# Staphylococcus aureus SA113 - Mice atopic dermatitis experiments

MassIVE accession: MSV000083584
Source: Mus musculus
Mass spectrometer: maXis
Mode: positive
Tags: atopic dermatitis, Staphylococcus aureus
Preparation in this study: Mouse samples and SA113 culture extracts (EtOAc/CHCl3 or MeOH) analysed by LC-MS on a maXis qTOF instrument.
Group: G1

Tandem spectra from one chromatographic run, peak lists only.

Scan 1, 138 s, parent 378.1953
(116.0701 100)
(263.1396 100)
(235.1464 78)
(378.1985 24)
(136.0739 21)
(190.1271 20)
(264.1390 18)
(236.1407 13)
(133.0570 8)
(264.1101 7)
(247.1375 7)
(106.0426 7)
(118.0666 7)
(194.0953 7)
(260.2051 7)
(195.1162 6)
(127.0906 6)
(130.0501 6)
(360.1481 6)
(216.0663 6)
(261.1281 5)
(281.1146 5)
(307.1498 5)
(273.1263 5)
(209.1057 5)
(249.1027 5)
(214.1221 5)
(251.0741 5)

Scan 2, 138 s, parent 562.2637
(562.2701 100)
(217.1174 39)
(249.0691 38)
(197.1287 21)
(348.1404 18)
(201.1266 12)
(429.2328 11)
(173.1282 11)
(215.1391 10)
(560.2896 10)
(187.1405 10)
(296.2007 9)
(215.1016 9)
(216.1456 9)
(288.1871 8)
(314.2040 7)
(187.1090 7)
(231.0620 7)
(244.1204 5)
(544.2697 5)
(218.1198 5)
(267.1264 5)
(469.2182 5)
(250.0771 5)
(183.1129 5)
(297.1963 5)
(173.1006 5)
(189.1371 4)

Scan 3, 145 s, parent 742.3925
(288.1907 100)
(455.2120 57)
(215.1390 32)
(289.1927 20)
(171.1123 14)
(175.1090 13)
(244.1264 11)
(314.1654 6)
(501.1484 6)
(288.1065 6)
(213.1325 5)
(263.1336 5)
(176.1098 5)
(456.2093 5)
(348.1101 4)
(185.0771 4)
(281.1040 4)
(136.0690 4)
(230.1194 4)
(147.0732 4)
(260.1944 4)
(141.0914 4)
(216.1339 3)
(288.1554 3)
(633.1526 3)
(227.1087 3)
(289.1533 3)
(197.1234 3)

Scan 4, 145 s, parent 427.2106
(217.1210 100)
(269.1047 99)
(427.2112 76)
(266.1193 76)
(215.1406 72)
(363.1830 56)
(185.1273 46)
(197.1304 46)
(314.1748 43)
(197.1171 41)
(252.0813 36)
(155.0928 35)
(199.1071 33)
(104.0543 29)
(148.0621 28)
(292.1265 27)
(294.1753 27)
(297.1569 27)
(216.0935 26)
(254.0722 25)
(309.1566 25)
(213.0637 24)
(224.0981 24)
(227.1311 24)
(276.1034 23)
(296.1635 23)
(183.1563 22)
(189.1194 21)

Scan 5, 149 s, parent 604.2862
(227.1033 100)
(326.1716 93)
(261.1220 61)
(489.2262 60)
(197.1304 55)
(233.1232 52)
(360.1860 49)
(169.1307 46)
(328.2224 46)
(441.2389 31)
(245.1101 31)
(332.2162 27)
(357.2199 23)
(317.1431 22)
(327.1762 22)
(263.1364 19)
(247.0696 19)
(461.2379 17)
(490.2270 17)
(201.1198 17)
(242.1405 16)
(244.1241 15)
(342.1829 14)
(185.0794 12)
(343.1887 12)
(251.1460 12)
(359.1564 12)
(314.1866 12)

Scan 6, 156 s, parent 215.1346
(107.0794 100)
(109.1034 97)
(189.0975 86)
(169.1303 78)
(162.0928 28)

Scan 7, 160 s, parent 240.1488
(110.0728 100)
(86.0961 56)
(223.1563 40)
(178.1342 24)
(87.0961 12)
(95.0909 9)
(111.0751 9)
(234.1161 9)
(132.0891 8)
(224.1589 7)
(153.0997 6)
(181.0531 6)
(195.1034 6)
(219.1951 6)
(122.0633 5)
(145.0643 5)
(141.0905 5)
(179.1279 5)
(183.1075 4)
(195.1354 4)
(163.1150 4)
(206.1281 4)
(107.0865 4)
(130.0522 4)
(203.1024 4)
(181.0854 4)
(205.1146 4)
(223.0939 4)

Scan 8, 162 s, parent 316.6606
(175.0902 100)
(302.1497 84)
(226.1598 33)
(129.0978 27)
(284.1236 26)
(86.0953 25)
(132.1032 21)
(188.0712 19)
(203.0862 19)
(186.1239 17)
(205.1004 16)
(214.1189 16)
(127.0871 16)
(187.1124 15)
(204.0875 13)
(253.1306 13)
(166.0852 12)
(303.1539 11)
(156.1178 10)
(301.1238 9)
(128.0703 9)
(185.0940 9)
(211.1517 9)
(120.0773 9)
(185.1287 9)
(237.0866 8)
(249.1273 8)
(222.0503 8)

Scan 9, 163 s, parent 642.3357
(472.2404 100)
(642.3452 91)
(226.1181 47)
(355.1604 36)
(473.2419 19)
(525.2677 12)
(230.1238 10)
(357.1741 10)
(455.2117 9)
(396.2258 9)
(244.1653 8)
(227.1228 8)
(198.1271 7)
(240.0978 7)
(229.1192 7)
(245.1176 7)
(241.0812 6)
(314.1752 6)
(356.1651 6)
(201.1188 6)
(474.2449 5)
(212.1035 5)
(385.2349 5)
(353.1697 5)
(472.1728 5)
(392.2124 4)
(375.1894 4)
(526.2736 4)

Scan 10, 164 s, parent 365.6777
(167.0809 100)
(363.1952 59)
(244.1649 56)
(340.1344 38)
(129.0976 30)
(215.1360 30)
(167.0392 29)
(206.1009 28)
(279.0960 27)
(141.0649 26)
(302.1810 26)
(171.0678 26)
(234.1017 26)
(220.1261 25)
(200.0796 24)
(175.0847 24)
(271.0451 23)
(188.0673 23)
(290.1389 23)
(219.0633 22)
(274.0899 22)
(247.1396 21)
(262.1089 21)
(359.1619 20)
(207.0640 19)
(284.1165 19)
(107.0578 19)
(315.1733 19)

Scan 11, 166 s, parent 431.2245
(247.1105 100)
(248.1123 14)
(431.2307 11)
(249.1081 5)
(148.0581 5)
(429.2069 5)
(284.1243 4)
(186.1200 4)
(116.0728 3)
(184.0716 3)
(185.1297 3)
(214.1143 2)
(102.0541 2)
(229.1615 2)

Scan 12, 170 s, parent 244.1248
(139.1101 100)
(155.0538 93)
(199.1076 82)
(147.0819 68)
(211.1281 64)
(165.0782 63)
(193.1230 62)
(181.0292 61)
(95.0496 57)
(141.0933 54)
(207.0995 53)
(166.0826 51)
(198.9849 50)
(213.0491 48)
(185.0786 41)
(229.1438 36)
(179.1449 35)
(173.1342 33)
(224.9389 33)
(157.0813 26)
(170.9422 18)
(181.0778 11)

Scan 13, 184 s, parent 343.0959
(181.0500 100)
(182.0524 12)
(343.1001 10)
(229.1577 9)
(341.1956 9)
(325.0930 7)
(199.0624 6)
(243.1318 5)
(297.1105 5)
(145.0468 4)
(169.1023 4)
(213.0927 4)
(278.1506 3)
(105.0355 3)
(133.0629 3)
(214.1315 3)
(253.1441 3)
(183.1045 3)
(309.1913 3)
(283.0889 3)
(127.0862 2)
(97.0259 2)
(110.0290 2)
(156.1122 2)
(337.2264 2)
(157.1195 2)
(230.1002 2)
(298.0805 2)

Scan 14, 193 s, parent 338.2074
(116.0691 100)
(237.1309 36)
(319.1476 24)
(166.0581 22)
(261.1359 18)
(209.1347 17)
(220.0991 17)
(107.0554 17)
(320.1582 16)
(229.1384 16)
(101.0658 15)
(211.1469 14)
(301.2021 13)
(86.0964 13)
(320.2153 12)
(224.0944 12)
(181.0296 12)
(123.0743 11)
(275.0536 11)
(164.1164 11)
(238.1280 11)
(304.2174 11)
(245.1114 11)
(326.1673 11)
(321.1354 10)
(93.0763 10)
(206.1260 10)
(244.1320 10)

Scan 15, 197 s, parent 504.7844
(230.1128 100)
(231.1165 13)
(257.1848 8)
(468.2461 7)
(226.1177 7)
(229.1523 6)
(251.1495 6)
(339.2009 6)
(198.1234 5)
(223.1535 5)
(213.0856 5)
(469.2429 4)
(438.2667 4)
(325.1898 4)
(169.1376 3)
(329.1833 3)
(197.1298 3)
(330.1796 3)
(178.1401 3)
(116.0686 3)
(214.0909 2)
(243.1356 2)
(242.1539 2)

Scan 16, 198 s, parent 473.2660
(229.1545 100)
(217.1355 22)
(230.1646 8)
(245.1240 8)
(263.1420 7)
(231.0611 5)
(283.1545 5)
(175.1022 5)
(471.2688 5)
(215.1380 4)
(213.1309 4)
(201.1000 4)
(264.1440 4)
(230.1264 4)
(143.1141 3)
(162.0790 3)
(342.1838 3)
(120.0783 3)
(437.2119 3)
(353.0964 3)
(261.1222 3)
(275.1259 3)
(244.1744 3)
(265.1427 3)
(271.1629 3)
(286.1201 3)
(209.1536 3)
(432.2253 3)

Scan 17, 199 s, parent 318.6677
(116.0698 100)
(261.1616 38)
(233.1266 28)
(261.1201 27)
(120.0798 26)
(233.1664 23)
(136.0746 15)
(183.1503 14)
(211.1422 11)
(262.1251 7)
(147.0765 7)
(117.0747 6)
(245.1241 6)
(107.0494 6)
(108.0528 6)
(279.1314 5)
(283.1516 5)
(106.9770 5)
(217.0977 5)
(175.0976 5)
(187.1209 5)
(301.2079 4)
(301.1511 4)
(93.0702 4)
(197.1181 4)
(86.0963 4)
(97.0992 4)
(184.1884 4)

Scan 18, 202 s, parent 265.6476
(127.0854 100)
(86.0936 78)
(155.0789 56)
(229.1542 33)
(256.1411 29)
(217.1343 28)
(116.0674 23)
(252.1311 23)
(115.0882 17)
(199.1172 17)
(245.1234 17)
(128.0908 14)
(132.1042 13)
(243.1612 13)
(233.0908 12)
(249.1043 12)
(228.1444 11)
(247.1680 10)
(249.1581 10)
(156.0293 10)
(206.1209 10)
(201.1254 9)
(173.0578 9)
(221.0824 9)
(253.1355 9)
(151.0760 9)
(165.0891 9)
(125.0535 9)

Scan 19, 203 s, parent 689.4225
(229.1539 100)
(251.1507 44)
(530.2995 31)
(223.1560 23)
(211.1467 17)
(183.1458 17)
(439.2923 17)
(687.3830 16)
(230.1558 11)
(110.0713 9)
(178.1299 9)
(249.0993 8)
(461.2814 7)
(531.3010 7)
(181.0511 6)
(155.0817 5)
(440.2906 5)
(215.1383 5)
(459.2350 5)
(166.0667 5)
(224.1540 4)
(376.2260 4)
(439.2534 4)
(363.1772 4)
(364.2332 4)
(307.1526 4)
(225.1433 3)
(362.1740 3)

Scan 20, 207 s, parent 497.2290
(116.0710 100)
(184.0709 26)
(247.1051 25)
(136.0754 23)
(233.1325 17)
(230.0758 16)
(261.1225 15)
(185.0573 15)
(279.1363 13)
(341.1172 13)
(443.1455 12)
(243.1441 12)
(151.0476 11)
(212.0735 11)
(172.0645 10)
(443.1681 10)
(331.1185 10)
(377.1876 9)
(213.0636 9)
(286.1478 9)
(358.1349 9)
(237.1472 9)
(284.1282 9)
(331.1981 8)
(358.1676 8)
(230.1269 8)
(243.1011 8)
(360.1409 8)

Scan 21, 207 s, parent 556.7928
(332.1466 100)
(171.1462 71)
(342.1854 58)
(360.1891 57)
(455.2571 55)
(333.1456 53)
(199.1443 51)
(227.0993 48)
(106.0514 43)
(349.1555 28)
(343.1838 26)
(217.1302 26)
(199.1093 25)
(245.1228 24)
(314.1379 23)
(272.1577 21)
(376.1873 21)
(263.1371 20)
(311.1793 20)
(528.2853 20)
(296.1949 19)
(332.1039 19)
(354.2050 18)
(472.2834 18)
(468.2481 18)
(97.0680 17)
(291.1523 17)
(331.1086 16)

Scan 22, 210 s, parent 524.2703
(199.1439 100)
(425.2102 91)
(245.1127 49)
(171.1487 43)
(425.7093 42)
(426.2100 18)
(508.2370 14)
(200.1457 12)
(480.2523 10)
(507.2351 8)
(195.1112 7)
(455.2639 7)
(481.2578 7)
(342.1879 7)
(181.0508 6)
(172.1511 6)
(227.1032 6)
(266.1127 6)
(395.1499 6)
(120.0770 6)
(375.2357 6)
(244.1276 6)
(336.1677 6)
(171.1202 5)
(217.1320 5)
(376.6803 5)
(116.0668 5)
(251.1207 5)

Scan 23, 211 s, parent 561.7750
(235.1434 100)
(263.1425 77)
(230.1094 62)
(217.1326 44)
(245.1245 36)
(136.0758 34)
(264.1440 32)
(430.7137 19)
(561.7712 18)
(527.3112 13)
(501.2897 13)
(213.0914 13)
(433.1994 12)
(346.1632 11)
(359.1921 11)
(502.2704 11)
(171.1478 11)
(246.1284 11)
(321.1683 11)
(249.1045 10)
(236.1443 10)
(559.2687 10)
(365.2157 9)
(120.0810 9)
(237.0769 9)
(529.2834 9)
(431.2193 9)
(211.1479 9)

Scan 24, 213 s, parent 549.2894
(230.1120 100)
(245.1148 28)
(235.1440 17)
(263.1387 15)
(337.2221 14)
(231.1177 9)
(365.2153 9)
(217.1331 9)
(213.0869 7)
(183.1475 6)
(342.1807 6)
(252.1327 5)
(507.2649 4)
(399.2009 4)
(240.1667 4)
(155.0791 3)
(264.1382 3)
(271.1635 3)
(136.0756 3)
(427.2679 3)
(316.1472 3)
(366.2172 3)
(420.2270 2)
(360.1914 2)
(199.1381 2)
(479.2675 2)
(246.1106 2)

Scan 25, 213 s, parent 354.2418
(354.2470 100)
(352.2214 51)
(97.0630 17)
(337.2231 16)
(166.0827 14)
(260.1206 13)
(92.9751 12)
(177.1162 12)
(318.0795 11)
(147.0978 11)
(165.1104 10)
(352.1413 10)
(164.0798 10)
(301.1752 10)
(103.0815 10)
(141.0907 10)
(217.0839 9)
(335.2141 9)
(249.0661 9)
(273.0930 9)
(301.1175 9)
(311.2942 9)
(277.1488 9)
(249.1701 8)
(289.1534 8)
(311.2169 8)
(103.0724 8)
(129.0783 8)

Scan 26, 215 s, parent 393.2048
(229.1509 100)
(173.0780 82)
(183.1415 67)
(116.0614 64)
(359.2113 63)
(317.2094 61)
(220.1002 58)
(179.1062 54)
(205.1290 53)
(255.0708 52)
(348.1837 49)
(233.1264 48)
(293.2123 48)
(261.1193 48)
(391.1621 48)
(125.0961 46)
(209.0851 45)
(225.1173 45)
(111.0535 44)
(217.1385 44)
(133.1003 43)
(298.1171 43)
(357.1747 43)
(165.0430 42)
(223.0740 42)
(181.1294 41)
(207.0596 41)
(296.1965 40)

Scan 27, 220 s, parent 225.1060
(225.1097 100)
(179.1064 22)
(149.0933 17)
(167.1440 12)
(209.1548 12)
(95.0528 12)
(207.1319 11)
(161.0854 10)
(133.1036 9)
(189.0924 9)
(180.1426 8)
(145.0398 8)
(100.0110 8)
(121.0982 8)
(147.0788 8)
(209.1196 8)
(81.0671 7)
(206.1306 7)
(121.0645 6)
(105.0667 6)
(207.1067 6)
(111.0837 6)
(139.0798 6)
(127.0724 6)
(151.0799 5)
(199.1073 5)
(147.0983 5)
(207.0561 5)

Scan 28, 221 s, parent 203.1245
(187.1307 100)
(167.1087 46)
(185.1130 42)
(139.1106 40)
(85.0637 35)
(139.0932 31)
(121.0947 28)
(169.1186 25)
(93.0606 22)
(95.0886 20)
(129.8952 18)

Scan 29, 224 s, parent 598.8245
(344.1808 100)
(583.3237 35)
(227.1034 29)
(271.1651 17)
(243.1728 17)
(345.1797 16)
(455.2661 14)
(199.1003 10)
(584.3306 9)
(118.0850 9)
(342.1775 9)
(244.1313 8)
(217.1364 8)
(361.1931 7)
(311.1430 7)
(314.1893 7)
(597.3041 7)
(339.1207 6)
(343.1867 6)
(245.1253 6)
(472.2321 5)
(247.1299 5)
(346.1768 5)
(486.2730 5)
(137.0569 5)
(596.3492 5)
(229.1168 4)
(472.2861 4)

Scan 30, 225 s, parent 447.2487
(229.1527 100)
(383.2284 90)
(235.1416 80)
(263.1364 55)
(286.1798 42)
(245.1247 39)
(217.1309 39)
(236.1497 34)
(183.1063 22)
(230.1584 19)
(399.1995 16)
(264.1486 14)
(445.2058 12)
(218.1268 11)
(247.0797 11)
(384.2259 11)
(389.2302 10)
(174.0841 9)
(405.2052 9)
(267.1627 9)
(263.0736 9)
(116.0564 9)
(136.0705 8)
(445.2512 8)
(400.0950 8)
(255.1520 8)
(400.1977 8)
(211.1511 8)

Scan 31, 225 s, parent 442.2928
(442.2994 100)
(229.1535 34)
(245.1283 28)
(235.1401 24)
(383.2308 24)
(167.0701 16)
(286.1842 14)
(103.0747 14)
(263.1359 14)
(217.1249 13)
(103.0671 13)
(425.2633 11)
(233.1321 10)
(227.0972 10)
(155.0785 9)
(281.0839 9)
(179.1039 9)
(264.1446 9)
(212.1451 9)
(136.0728 9)
(294.1886 8)
(123.0766 8)
(252.1394 8)
(177.0892 8)
(257.1885 8)
(440.2738 8)
(86.0952 8)
(197.0779 8)

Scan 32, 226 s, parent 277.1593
(259.1534 100)
(203.1264 34)
(213.1094 21)
(185.1151 15)
(260.1556 15)
(231.1217 14)
(175.0954 12)
(167.0991 9)
(277.1596 8)
(217.1081 8)
(195.1006 7)
(157.0910 6)
(157.1231 5)
(204.1289 5)
(259.1102 4)
(223.1777 4)
(232.1228 4)
(121.0994 4)
(185.0766 3)
(214.1132 3)
(95.0880 3)
(139.0701 3)
(213.0721 3)
(133.0672 3)
(191.0649 3)
(189.0892 3)
(129.0933 2)
(135.1173 2)

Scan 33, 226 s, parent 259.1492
(259.1527 100)
(203.1256 19)
(111.0781 8)
(139.0782 8)
(175.0958 6)
(157.0886 6)
(95.0853 6)
(125.0946 4)
(257.2513 4)
(113.0967 4)
(185.0989 4)
(195.1326 3)
(199.0997 3)
(205.1298 3)
(224.1412 3)
(176.0943 1)

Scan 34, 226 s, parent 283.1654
(107.0483 100)
(283.1671 82)
(189.1258 32)
(237.1102 7)
(93.0732 6)
(190.1283 6)
(108.0537 6)
(244.1025 5)
(223.2053 5)
(133.0453 5)
(115.0392 5)
(121.1036 5)
(109.0639 4)
(167.0683 4)
(212.1087 4)
(175.1111 4)
(193.1206 4)
(281.1448 4)
(249.1499 4)
(267.1549 4)
(267.0959 4)
(133.0628 3)
(240.1296 3)
(188.1169 3)
(261.2520 3)
(159.1092 3)
(265.1397 3)
(147.0356 2)

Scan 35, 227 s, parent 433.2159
(307.1677 100)
(361.1757 48)
(107.0477 29)
(349.1808 28)
(131.0504 28)
(308.1735 26)
(362.1812 18)
(379.1890 17)
(187.1123 13)
(213.1185 11)
(133.0413 9)
(155.0859 9)
(417.2227 9)
(239.0892 9)
(227.1291 8)
(173.0582 8)
(189.1261 8)
(267.1271 8)
(333.1993 8)
(350.1797 8)
(110.0665 8)
(225.0897 7)
(331.1750 7)
(173.1000 7)
(223.1138 7)
(171.0814 7)
(97.0332 7)
(167.0679 7)

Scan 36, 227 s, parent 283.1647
(107.0497 100)
(283.1683 58)
(190.1295 8)
(249.1816 8)
(189.1161 8)
(137.0975 8)
(151.0726 8)
(158.1078 7)
(265.0545 7)
(281.1779 7)
(171.0791 6)
(163.1089 6)
(187.1346 5)
(239.1375 5)
(83.0498 4)
(147.0786 4)
(163.1336 4)
(107.0218 4)
(199.0666 4)
(171.1239 4)
(165.0842 3)
(212.0826 3)
(225.0861 3)
(193.1391 3)
(159.0981 3)
(267.1719 3)
(173.0966 3)
(247.1265 2)

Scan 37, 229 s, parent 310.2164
(147.1019 100)
(310.2160 78)
(103.0759 69)
(291.1945 51)
(293.2075 39)
(104.0756 39)
(275.1704 36)
(130.0557 24)
(143.1061 23)
(251.1612 22)
(147.0827 21)
(161.0927 21)
(253.1346 19)
(235.1125 19)
(173.0572 19)
(184.1011 19)
(165.0590 18)
(191.1429 17)
(179.1068 15)
(257.1900 15)
(274.1450 15)
(125.0958 15)
(123.0439 14)
(228.1707 14)
(241.0810 14)
(237.1249 14)
(233.1747 14)
(273.1903 13)

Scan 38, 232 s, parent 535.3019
(535.3074 100)
(493.2641 3)
(319.1462 3)
(395.1613 2)
(414.5053 2)
(229.1474 2)
(109.0268 2)
(532.3402 2)
(295.0773 2)
(379.2003 2)
(460.1819 2)
(337.1679 2)
(427.2514 2)
(137.1382 2)
(174.1214 2)
(213.1571 2)
(225.1130 2)
(261.1609 2)
(305.1243 2)
(223.0947 2)
(221.0575 2)
(293.1416 2)
(116.0479 1)
(116.0713 1)
(309.2018 1)
(494.2793 1)
(271.1567 1)
(322.1651 1)

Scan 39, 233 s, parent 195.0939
(123.0820 100)
(145.0393 57)
(177.0943 52)
(179.0706 39)
(178.1163 39)
(131.0874 35)
(169.0317 34)
(177.1416 27)
(189.8465 25)
(158.0958 13)

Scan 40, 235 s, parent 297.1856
(297.1879 100)
(147.1059 41)
(133.0835 34)
(295.1535 28)
(103.0754 28)
(191.1313 26)
(89.0594 23)
(123.0802 20)
(131.0760 18)
(243.1674 15)
(261.1717 15)
(263.1664 14)
(181.1192 13)
(209.1161 13)
(281.1645 13)
(259.1625 13)
(171.0032 13)
(177.1191 13)
(185.0907 12)
(222.1665 11)
(147.0803 11)
(263.1455 11)
(211.0704 11)
(295.1971 10)
(207.1385 10)
(250.1326 9)
(181.0880 9)
(163.0367 9)

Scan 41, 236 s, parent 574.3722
(574.3795 100)
(177.0954 17)
(557.3478 16)
(229.1509 14)
(198.1190 14)
(205.1273 13)
(152.0524 13)
(245.1436 13)
(383.9920 13)
(310.1324 12)
(271.0849 12)
(245.1036 11)
(571.3334 11)
(148.0600 11)
(147.1002 10)
(175.0017 10)
(325.1276 10)
(375.0718 10)
(223.0950 10)
(273.1770 10)
(283.1559 10)
(411.1023 10)
(473.1653 10)
(191.1445 10)
(501.2245 10)
(303.1621 9)
(539.2776 9)
(268.1638 9)

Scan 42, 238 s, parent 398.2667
(103.0748 100)
(147.1021 44)
(264.1657 26)
(158.1022 22)
(273.1455 21)
(147.0613 21)
(363.2138 20)
(185.1159 20)
(251.0983 20)
(381.2272 19)
(257.1332 18)
(340.1509 18)
(202.0202 18)
(211.1282 18)
(201.1161 17)
(199.0829 17)
(396.1955 16)
(99.0855 16)
(306.1152 16)
(173.0863 16)
(206.9489 16)
(165.1113 15)
(305.1649 15)
(281.1316 15)
(318.1284 15)
(315.1946 14)
(337.2106 14)
(269.1878 14)

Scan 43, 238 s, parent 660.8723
(344.1814 100)
(395.2666 31)
(296.1974 25)
(345.1812 20)
(199.1049 18)
(227.1045 14)
(342.1839 11)
(245.1227 9)
(209.0806 8)
(455.2691 8)
(396.2642 8)
(454.2315 7)
(197.1287 7)
(169.1319 6)
(393.2375 6)
(195.1149 6)
(217.1341 6)
(335.1763 5)
(229.1243 5)
(298.1729 5)
(660.8730 5)
(349.1653 5)
(249.1223 5)
(181.0518 5)
(351.2125 4)
(279.1770 4)
(413.2521 4)
(84.0471 4)

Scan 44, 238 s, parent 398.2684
(398.2738 100)
(103.0759 29)
(147.0983 12)
(226.1103 4)
(382.2317 4)
(175.1064 4)
(193.1355 3)
(211.1281 3)
(343.2354 3)
(319.1083 3)
(379.2043 3)
(191.1284 3)
(233.1184 3)
(341.2223 3)
(197.0885 3)
(218.1291 3)
(256.3178 3)
(217.1103 2)
(97.0627 2)
(145.0729 2)
(149.0984 2)
(167.1094 2)
(235.1566 2)
(309.2123 2)
(125.0578 2)
(202.1008 2)
(164.1216 2)
(351.2214 2)

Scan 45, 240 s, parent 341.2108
(133.0856 100)
(103.0733 43)
(89.0572 42)
(147.1019 33)
(99.0437 26)
(177.1098 23)
(191.1300 18)
(303.1978 17)
(167.0660 15)
(125.0537 15)
(97.0646 14)
(323.2175 14)
(107.0810 13)
(141.0959 13)
(134.0950 13)
(235.1442 12)
(141.0549 12)
(181.1174 11)
(189.0948 11)
(192.1264 11)
(148.1048 11)
(170.0648 11)
(123.0443 11)
(157.0870 11)
(218.0994 10)
(203.1299 10)
(221.1336 10)
(207.0631 10)

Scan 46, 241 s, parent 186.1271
(163.1183 100)
(111.0775 44)
(139.0710 39)
(163.0955 35)
(112.0577 29)
(84.0903 25)
(128.0877 22)
(164.1192 22)
(127.0979 20)
(99.0464 20)
(167.1112 19)
(141.0878 16)
(158.0883 16)
(83.0828 15)
(141.1302 14)
(143.0737 13)
(97.0626 13)
(167.0758 12)
(85.0621 11)
(93.0682 9)

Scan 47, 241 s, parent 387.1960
(387.1965 100)
(213.1139 42)
(133.0842 38)
(385.2298 38)
(103.0693 21)
(125.0956 20)
(167.0659 19)
(197.1148 19)
(217.1440 19)
(300.1085 19)
(239.1616 19)
(153.0493 18)
(251.1116 18)
(167.1385 18)
(177.1175 18)
(385.1650 18)
(167.1129 17)
(297.1638 17)
(327.1508 17)
(367.2062 17)
(259.2007 17)
(126.0983 17)
(217.0384 17)
(95.0513 17)
(355.1056 17)
(223.1344 16)
(351.2234 16)
(209.1623 16)

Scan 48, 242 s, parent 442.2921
(103.0739 100)
(239.1252 48)
(147.1011 46)
(123.0759 42)
(208.0714 38)
(228.1643 34)
(227.1316 30)
(154.0878 30)
(320.1841 28)
(371.1218 27)
(198.1198 27)
(271.0529 27)
(104.0848 26)
(312.1441 26)
(256.1797 25)
(245.1402 24)
(161.0853 24)
(223.1705 24)
(395.0735 24)
(269.0968 23)
(391.1924 23)
(123.0464 22)
(263.1296 22)
(363.2061 22)
(440.1414 22)
(191.1204 22)
(217.1461 22)
(149.0928 21)

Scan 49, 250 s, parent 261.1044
(197.1178 100)
(151.0742 79)
(243.1619 67)
(123.0805 26)
(244.1569 23)
(105.0685 13)
(203.1244 12)
(152.0701 11)
(199.1445 11)
(215.1219 10)
(165.0949 10)
(133.0657 8)
(169.1197 8)
(213.1440 8)
(100.9786 8)
(169.0714 8)
(225.1261 6)
(139.0709 6)
(108.1187 6)
(196.9089 5)
(198.1207 5)
(151.0423 5)
(197.0884 5)
(187.1275 4)
(101.0412 3)

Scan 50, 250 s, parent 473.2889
(103.0748 100)
(471.2546 52)
(227.1234 33)
(133.0859 28)
(178.1174 27)
(213.1058 26)
(321.1265 25)
(455.2828 25)
(255.1198 24)
(473.2949 23)
(279.1629 22)
(103.0568 21)
(175.0701 21)
(458.2378 19)
(265.1778 19)
(283.1463 19)
(269.1384 19)
(177.1115 18)
(147.1052 18)
(239.1559 18)
(285.1850 18)
(233.1633 18)
(126.0969 17)
(261.1005 17)
(89.0616 17)
(413.2139 17)
(222.9756 16)
(227.9182 16)

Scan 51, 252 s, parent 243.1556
(151.0751 100)
(197.1197 96)
(243.1590 84)
(123.0780 77)
(152.0785 45)
(207.0994 44)
(201.1417 41)
(93.0716 28)
(95.0857 26)
(198.0893 26)
(227.1222 24)
(225.1190 23)
(109.0710 23)
(215.1300 21)
(199.1287 19)
(197.1544 18)
(124.0691 17)
(169.1162 15)
(154.1225 9)
(207.0535 9)
(132.1611 8)
(222.9956 8)
(227.2368 8)
(199.0919 7)
(197.8922 6)
